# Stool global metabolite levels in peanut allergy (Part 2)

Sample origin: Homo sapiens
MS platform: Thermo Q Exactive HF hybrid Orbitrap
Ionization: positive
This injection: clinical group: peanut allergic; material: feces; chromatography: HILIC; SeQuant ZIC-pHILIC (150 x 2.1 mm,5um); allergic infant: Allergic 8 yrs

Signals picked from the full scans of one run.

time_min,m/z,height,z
13.90,276.1089,1.4e5,1
13.90,276.1065,1.3e5,1
14.12,86.0971,3.0e5,-
14.23,172.0972,1.5e5,-
14.23,190.1078,1.2e5,1
14.26,136.0971,6.8e5,1
14.26,205.1188,2.2e5,1
14.28,168.9464,1.7e5,-
14.28,228.1708,1.2e5,1
14.30,202.9221,1.4e5,-
14.41,171.1131,5.7e5,-
14.41,137.1078,1.1e5,-
14.50,213.0987,3.2e5,-
14.52,212.1394,4.8e5,-
14.52,157.1340,2.7e5,1
14.58,290.1466,2.1e5,1
14.58,246.1821,1.6e5,-
14.65,290.1447,1.9e5,1
14.65,105.0429,1.4e5,-
14.65,202.9220,1.3e5,-
14.85,205.1550,4.3e5,1
14.93,142.9389,6.1e5,-
14.93,176.1033,2.4e5,-
14.93,145.1019,1.2e5,-
14.95,148.0606,5.2e5,1
14.95,254.0657,3.6e5,1
15.04,164.9209,2.8e5,-
15.04,214.0909,1.3e5,-
15.06,128.1073,6.3e5,1
15.06,86.0971,6.3e5,1
15.06,88.0763,2.2e5,-
15.06,167.1182,1.2e5,-
15.08,146.1310,1.4e5,-
15.17,176.1033,2.0e5,-
15.19,147.1129,2.5e5,-
15.19,205.1552,1.2e5,-
15.23,146.9806,4.0e5,1
15.23,149.1076,1.8e5,-
15.29,176.1285,1.6e5,-
15.31,214.0912,1.6e5,-
